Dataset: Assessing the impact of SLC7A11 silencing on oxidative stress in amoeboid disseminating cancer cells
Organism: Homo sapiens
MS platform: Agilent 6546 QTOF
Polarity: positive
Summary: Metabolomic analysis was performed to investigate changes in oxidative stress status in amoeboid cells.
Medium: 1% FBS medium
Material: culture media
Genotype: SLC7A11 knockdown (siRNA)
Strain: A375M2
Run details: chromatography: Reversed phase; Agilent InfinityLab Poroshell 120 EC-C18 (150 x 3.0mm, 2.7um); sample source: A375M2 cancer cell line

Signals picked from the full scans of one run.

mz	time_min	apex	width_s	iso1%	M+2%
129.101	4.47	1.0e4	10	-	-
420.107	4.47	9.3e3	7	-	-
351.045	4.47	8.4e3	7	-	-
452.942	4.47	7.6e3	10	-	-
171.111	4.50	1.7e4	11	14	-
122.069	4.54	1.9e4	54	-	-
144.047	4.54	7.7e3	24	-	-
135.002	4.55	1.7e4	13	-	-
600.279	4.55	6.2e3	16	45	-
267.143	4.57	1.7e4	32	-	-
126.127	4.57	6.4e3	18	-	-
203.051	4.60	3.2e4	21	-	-
312.103	4.60	2.3e4	23	-	-
394.979	4.62	7.6e3	29	-	-
294.140	4.67	3.2e4	15	19	-
275.071	4.72	7.5e3	10	-	-
280.088	4.74	1.9e4	68	-	-
521.113	4.79	7.6e3	25	-	-
207.042	4.80	6.9e3	31	-	-
482.952	4.82	1.2e4	32	19	-
260.195	4.84	1.9e4	19	15	-
167.091	4.84	7.3e3	13	-	-
269.043	4.84	6.4e3	18	-	-
642.952	4.87	6.4e3	8	-	-
499.131	4.89	1.4e4	25	-	-
203.101	4.89	8.0e3	26	-	-
205.065	4.90	1.1e4	26	-	-
112.038	4.90	9.1e3	27	-	-
114.054	4.90	6.1e3	29	-	-
658.914	4.92	6.1e3	26	-	-
185.099	4.94	4.4e4	14	-	-
329.063	4.94	9.4e3	26	-	-
132.065	4.95	7.9e3	24	-	-
713.040	4.95	6.1e3	23	-	-
213.085	4.97	3.2e4	24	-	-
167.080	4.97	2.2e4	24	-	-
220.035	4.97	1.3e4	27	-	-
262.126	4.97	1.1e4	4	-	-
100.075	4.97	1.1e4	7	-	-
116.033	4.97	8.3e3	21	-	-
280.124	4.97	6.7e3	5	-	-
664.023	4.97	6.7e3	27	-	-
227.101	4.97	6.6e3	17	-	-
109.071	4.97	6.5e3	24	-	-
157.096	4.99	4.4e4	28	11	-
281.122	4.99	3.9e4	8	-	-
137.086	4.99	1.9e4	26	-	-
235.117	4.99	1.7e4	10	-	-
450.115	4.99	1.7e4	25	-	-
313.148	4.99	1.6e4	14	18	-
429.027	4.99	1.5e4	23	28	26
116.070	4.99	1.5e4	5	-	-
420.104	4.99	1.4e4	24	30	-
121.071	4.99	1.3e4	25	-	-
115.086	4.99	1.2e4	11	-	-
620.968	4.99	1.2e4	25	-	-
240.132	4.99	1.0e4	6	-	-
124.054	4.99	9.9e3	13	-	-
631.188	4.99	9.1e3	18	35	-
473.002	4.99	8.9e3	20	-	-
139.085	4.99	8.6e3	30	-	-
401.993	4.99	7.8e3	16	-	-
290.121	4.99	7.5e3	26	-	-
266.031	4.99	7.2e3	31	-	-
206.011	4.99	6.2e3	28	-	-
483.154	4.99	5.9e3	21	48	-
128.985	5.00	3.9e4	14	-	-
108.080	5.00	2.8e4	22	12	-
466.986	5.00	2.8e4	27	-	-
417.971	5.00	2.2e4	21	17	-
310.057	5.00	2.1e4	16	17	-
135.067	5.00	1.7e4	26	-	-
219.016	5.00	1.6e4	12	-	-
385.133	5.00	1.1e4	21	29	-
664.929	5.00	9.5e3	13	-	-
101.038	5.00	9.4e3	24	-	-
404.127	5.00	9.3e3	14	-	-
451.010	5.00	8.9e3	18	-	-
472.096	5.00	8.3e3	26	34	-
213.121	5.00	7.0e3	7	-	-
174.990	5.00	6.9e3	15	-	-
168.064	5.00	6.4e3	24	-	-
290.959	5.00	6.3e3	13	-	-
117.056	5.02	4.3e4	22	-	-
143.080	5.02	3.4e4	35	-	-
286.174	5.02	2.9e4	6	15	-
112.050	5.02	2.5e4	23	-	-
100.990	5.02	2.0e4	15	-	-
401.099	5.02	2.0e4	21	27	-
488.968	5.02	1.3e4	27	-	-
332.039	5.02	9.4e3	15	-	-
642.946	5.02	9.1e3	22	-	-
582.172	5.02	8.1e3	19	38	-
664.932	5.02	7.9e3	12	-	-
269.050	5.02	7.4e3	20	-	-
358.042	5.02	7.1e3	15	-	-
434.139	5.02	7.1e3	17	38	-
344.055	5.02	6.6e3	9	-	-
226.043	5.04	3.2e4	40	14	-
220.027	5.04	2.3e4	30	-	-
363.152	5.04	1.9e4	15	26	-
374.908	5.04	9.5e3	10	-	-
599.042	5.04	9.1e3	12	26	-
439.952	5.04	8.4e3	17	-	-
105.050	5.04	8.2e3	29	-	-
118.040	5.04	8.1e3	25	-	-
423.081	5.04	7.4e3	11	28	-
593.931	5.04	7.2e3	22	-	-
103.060	5.04	6.8e3	25	-	-
577.062	5.04	6.5e3	23	-	-
348.120	5.04	6.2e3	15	-	-
330.200	5.05	3.6e4	21	21	9
332.190	5.05	1.6e4	27	23	-
380.011	5.05	1.2e4	22	32	-
566.842	5.05	1.1e4	77	-	-
352.159	5.05	1.1e4	9	-	-
122.059	5.05	1.0e4	17	-	-
173.011	5.05	9.2e3	12	-	-
229.153	5.05	8.8e3	40	-	-
240.997	5.05	7.4e3	11	-	-
571.951	5.05	7.3e3	32	-	-
139.023	5.05	6.2e3	11	-	-
344.057	5.05	6.1e3	16	-	-
150.054	5.07	3.8e4	17	11	-
218.938	5.07	1.5e4	70	-	-
113.007	5.07	1.2e4	20	-	-
348.911	5.07	6.8e3	27	-	-
127.061	5.07	6.0e3	25	-	-
326.917	5.09	7.3e3	51	-	-
204.122	5.10	2.5e4	9	13	-
304.947	5.10	1.5e4	32	-	-
433.937	5.10	9.8e3	36	-	-
258.106	5.10	9.6e3	35	-	-
374.914	5.10	7.8e3	7	-	-
288.970	5.14	8.3e3	25	-	-
326.928	5.15	1.0e4	42	-	-
199.106	5.15	8.0e3	12	-	-
110.095	5.15	6.6e3	12	-	-
254.148	5.17	1.6e4	13	-	-
342.894	5.17	1.5e4	58	-	-
199.070	5.17	1.4e4	20	-	-
147.111	5.17	1.1e4	15	-	-
112.075	5.17	8.8e3	13	-	-
153.065	5.17	8.7e3	12	-	-
227.137	5.17	8.6e3	13	-	-
102.091	5.17	6.4e3	8	-	-
316.122	5.19	1.1e4	14	19	-
195.075	5.19	7.2e3	44	-	-
470.099	5.19	5.9e3	15	-	-
486.068	5.20	2.3e4	14	16	-
662.030	5.20	1.2e4	12	22	-
470.090	5.20	6.9e3	9	30	-
129.101	5.22	7.7e3	20	-	-
104.052	5.24	2.5e4	9	10	-
102.054	5.25	1.8e4	11	-	-
508.049	5.25	8.1e3	14	-	-
363.966	5.25	7.5e3	11	-	-
133.031	5.27	3.6e4	10	8	7
246.933	5.30	6.9e3	49	-	-
314.180	5.34	3.2e4	32	21	-
140.949	5.37	8.6e3	40	-	-
922.002	5.42	9.3e3	66	-	-
259.065	5.42	5.8e3	28	-	-
428.826	5.44	2.2e4	52	-	-
127.086	5.44	1.1e4	24	-	-
198.939	5.45	1.8e4	50	20	-
450.808	5.45	9.0e3	46	-	-
126.935	5.47	8.8e3	32	-	-
258.880	5.47	8.4e3	36	-	-
230.889	5.47	7.7e3	50	-	-
180.929	5.49	1.2e4	49	-	-
372.869	5.49	7.5e3	58	-	-
236.898	5.50	3.3e4	64	-	-
374.902	5.50	1.3e4	45	-	-
429.010	5.50	6.0e3	31	-	-
237.083	5.52	2.9e4	31	13	-
116.940	5.52	2.3e4	44	-	-
176.970	5.54	3.7e4	46	-	-
102.925	5.55	2.1e4	41	-	-
215.101	5.55	1.8e4	24	16	-
330.926	5.55	7.5e3	21	-	-
394.850	5.55	7.5e3	45	-	-
626.770	5.55	5.9e3	41	-	-
117.930	5.57	7.6e3	40	-	-
352.908	5.57	6.8e3	30	-	-
376.891	5.60	8.3e3	64	-	-
604.788	5.60	7.7e3	40	-	-
298.868	5.62	7.8e3	44	-	-
218.888	5.65	9.0e3	60	-	-
594.834	5.65	6.3e3	12	-	-
434.842	5.70	1.9e4	48	-	-
170.056	5.75	9.1e3	20	-	-
374.914	5.77	8.8e3	36	-	-
565.936	5.77	7.1e3	24	-	-
347.014	5.77	7.0e3	24	-	-
242.915	5.79	2.7e4	34	-	-
216.053	5.79	1.2e4	38	-	-
214.927	5.79	1.1e4	10	-	-
632.785	5.79	1.0e4	41	-	-
543.953	5.79	9.5e3	25	-	-
154.083	5.80	4.2e4	22	-	-
352.015	5.80	1.1e4	23	-	-
389.974	5.80	9.8e3	28	-	-
559.919	5.80	6.3e3	28	-	-
456.824	5.82	1.4e4	40	-	-
588.822	5.82	1.2e4	45	-	-
285.176	5.82	7.2e3	18	-	-
412.860	5.84	3.5e4	54	-	-
202.923	5.84	1.8e4	68	-	-
383.959	5.85	8.6e3	25	-	-
462.841	5.85	6.7e3	38	-	-
200.075	5.85	6.0e3	30	-	-
610.804	5.87	1.1e4	51	-	-
521.973	5.87	6.7e3	26	-	-
323.123	5.87	6.4e3	21	-	-
367.992	5.89	2.6e4	28	15	-
176.064	5.89	2.0e4	21	-	-
499.085	5.89	1.3e4	20	19	-
330.033	5.89	1.3e4	28	-	-
440.859	5.89	1.1e4	56	-	-
115.074	5.89	9.1e3	40	-	-
477.104	5.89	7.6e3	22	-	-
374.909	5.90	8.8e3	27	-	-
654.768	5.90	7.3e3	36	-	-
418.876	5.92	1.1e4	49	-	-
432.235	5.92	7.2e3	15	26	-
301.141	5.94	1.7e4	22	-	-
245.049	5.94	1.1e4	16	-	-
285.164	5.94	8.0e3	20	23	-
223.067	5.95	4.2e4	15	11	-
310.076	5.95	1.7e4	13	-	-
328.098	5.95	1.3e4	43	-	-
170.048	5.95	1.1e4	24	-	-
436.975	5.97	8.8e3	12	-	-
239.033	5.97	8.7e3	16	-	-
370.126	5.97	8.4e3	11	-	-
258.978	5.99	7.1e3	15	-	-
414.995	6.00	2.4e4	13	14	-
456.923	6.00	6.8e3	17	-	-
201.085	6.04	4.2e4	8	12	-
113.070	6.04	3.8e4	11	6	-
434.940	6.04	1.2e4	13	-	-
450.906	6.04	8.8e3	15	-	-
396.894	6.05	1.9e4	34	-	-
431.058	6.05	1.3e4	11	14	-
139.001	6.05	8.4e3	10	-	-
598.969	6.05	7.9e3	9	-	-
626.867	6.05	7.8e3	16	-	-
582.905	6.05	7.6e3	14	-	-
198.961	6.05	6.8e3	13	-	-
818.896	6.05	6.3e3	5	-	-
236.996	6.07	3.3e4	10	11	-
428.924	6.07	2.7e4	12	-	-
362.073	6.07	1.4e4	14	-	-
620.949	6.07	9.7e3	10	-	-
390.965	6.07	9.7e3	12	28	24
230.980	6.07	8.9e3	11	-	-
598.966	6.07	8.3e3	10	-	-
451.004	6.07	8.0e3	8	-	-
642.931	6.07	7.6e3	10	21	-
407.029	6.07	7.2e3	9	-	-
615.031	6.07	6.4e3	6	-	-
856.936	6.07	5.9e3	7	-	-
423.005	6.09	2.6e4	9	17	-
412.957	6.09	1.2e4	9	-	-
444.986	6.09	1.1e4	10	-	-
111.007	6.09	1.1e4	9	-	-
604.886	6.09	1.1e4	12	-	-
444.890	6.09	8.4e3	15	-	-
124.990	6.09	8.4e3	11	-	-
374.902	6.09	7.9e3	21	-	-
138.073	6.10	1.1e4	39	-	-
502.094	6.14	1.6e4	12	-	-
220.943	6.15	6.4e3	13	-	-
524.076	6.15	6.4e3	18	-	-
180.075	6.17	3.7e4	35	14	-
198.095	6.20	2.6e4	43	-	-
139.068	6.20	1.4e4	32	-	-
689.989	6.24	6.9e3	34	-	-
354.923	6.24	6.6e3	14	-	-
352.015	6.24	6.4e3	11	-	-
370.889	6.24	6.1e3	13	-	-
332.942	6.25	9.4e3	15	-	-
214.926	6.25	7.7e3	21	-	-
801.113	6.25	5.9e3	8	-	-
220.067	6.27	1.2e4	17	-	-
529.995	6.27	1.1e4	33	-	-
441.162	6.29	1.2e4	14	-	-
273.161	6.29	7.1e3	50	-	-
727.937	6.29	7.1e3	19	-	-
138.969	6.29	6.2e3	20	-	-
683.974	6.30	1.4e4	38	-	-
110.974	6.30	1.3e4	24	-	-
705.956	6.30	9.8e3	25	-	-
428.094	6.30	8.3e3	13	-	-
156.979	6.32	8.7e3	21	-	-
566.220	6.34	2.3e4	31	-	-
104.106	6.34	6.0e3	37	-	-
237.083	6.35	1.2e4	24	-	-
215.101	6.39	1.6e4	29	-	-
286.021	6.39	1.3e4	11	-	-
252.142	6.39	8.3e3	20	-	-
151.047	6.39	6.6e3	34	-	-
143.117	6.39	6.1e3	14	-	-
129.101	6.40	2.9e4	10	-	-
121.990	6.40	2.1e4	12	-	-
102.054	6.40	1.3e4	29	-	-
514.028	6.40	1.0e4	39	-	-
198.023	6.40	1.0e4	11	-	-
461.092	6.40	8.9e3	12	-	-
494.981	6.40	6.2e3	10	-	-
277.077	6.42	4.4e4	32	-	-
167.996	6.42	2.5e4	12	-	-
140.001	6.42	2.4e4	10	-	-
152.031	6.42	2.4e4	11	-	-
473.000	6.42	2.3e4	8	17	-
297.037	6.42	2.2e4	8	15	-
124.036	6.42	1.0e4	35	-	-
365.939	6.42	9.1e3	13	-	-
327.065	6.42	8.7e3	8	-	-
801.107	6.42	7.6e3	34	46	-
124.023	6.42	7.1e3	13	-	-
519.920	6.42	6.9e3	12	-	-
343.042	6.42	6.0e3	9	-	-
170.028	6.42	6.0e3	12	-	-
439.110	6.44	4.4e4	11	21	-
343.958	6.44	4.4e4	12	8	-
276.093	6.44	2.7e4	32	-	-
423.133	6.44	1.8e4	11	38	17
426.079	6.44	1.4e4	8	19	-
174.012	6.44	1.1e4	10	-	-
381.905	6.44	8.9e3	13	-	-
785.142	6.44	8.5e3	32	36	-
410.103	6.44	6.8e3	6	-	-
977.068	6.44	6.6e3	33	47	-
152.018	6.44	6.6e3	13	-	-
304.184	6.44	6.3e3	12	-	-
475.052	6.44	5.9e3	12	-	-
492.046	6.45	2.0e4	38	-	-
327.981	6.45	1.1e4	13	-	-
567.218	6.45	6.3e3	32	-	-
653.018	6.45	6.2e3	16	-	-
508.013	6.47	3.4e4	38	-	-
210.104	6.47	2.1e4	6	-	-
266.079	6.47	1.3e4	31	-	-
214.001	6.47	1.0e4	14	-	-
668.009	6.47	9.8e3	32	29	-
286.174	6.49	1.7e4	16	22	-
779.125	6.49	1.7e4	31	36	20
254.112	6.50	3.0e4	31	-	-
494.026	6.50	5.9e3	34	-	-
955.087	6.52	9.7e3	31	-	-
502.003	6.52	6.8e3	30	-	-
509.014	6.52	6.1e3	38	-	-
297.111	6.52	5.9e3	33	-	-
470.055	6.54	2.1e4	32	33	-
487.034	6.54	1.7e4	32	-	-
758.149	6.54	1.4e4	27	-	-
587.199	6.55	2.9e4	30	35	-
795.093	6.55	1.3e4	30	-	-
933.108	6.55	1.1e4	22	-	-
971.054	6.55	7.3e3	27	38	-
249.053	6.57	1.8e4	35	-	-
136.038	6.57	1.5e4	33	-	-
249.083	6.57	1.4e4	33	-	-
705.956	6.57	9.1e3	13	-	-
662.996	6.57	6.5e3	32	-	-
101.070	6.57	6.3e3	33	-	-
543.236	6.57	6.1e3	23	43	-
182.043	6.59	2.6e4	31	-	-
250.102	6.59	1.2e4	35	-	-
472.044	6.59	1.0e4	31	-	-
277.091	6.59	6.6e3	26	-	-
567.227	6.59	6.1e3	5	-	-
523.979	6.60	1.6e4	37	-	-
139.085	6.60	1.2e4	33	-	-
157.068	6.62	3.0e4	33	-	-
294.088	6.62	1.8e4	22	-	-
699.941	6.62	9.3e3	36	-	-
609.182	6.62	7.8e3	33	-	-
661.994	6.64	3.2e4	31	-	-
227.131	6.64	9.5e3	9	-	-
244.127	6.64	7.9e3	28	-	-
741.169	6.65	9.2e3	22	-	-
278.080	6.65	6.8e3	33	-	-
143.088	6.65	6.5e3	31	-	-
763.160	6.67	1.2e4	30	-	-
311.072	6.67	7.3e3	16	-	-
181.104	6.69	3.2e4	33	-	-
185.100	6.69	2.7e4	12	-	-
274.127	6.69	2.2e4	28	-	-
150.054	6.69	2.1e4	5	-	-
132.053	6.69	7.1e3	25	-	-
874.275	6.69	6.8e3	20	41	-
880.292	6.69	6.3e3	26	-	-
852.298	6.70	1.9e4	19	45	-
167.080	6.70	1.7e4	30	16	-
1066.207	6.70	7.9e3	22	48	-
853.299	6.70	6.8e3	20	-	-
472.055	6.70	6.5e3	16	-	-
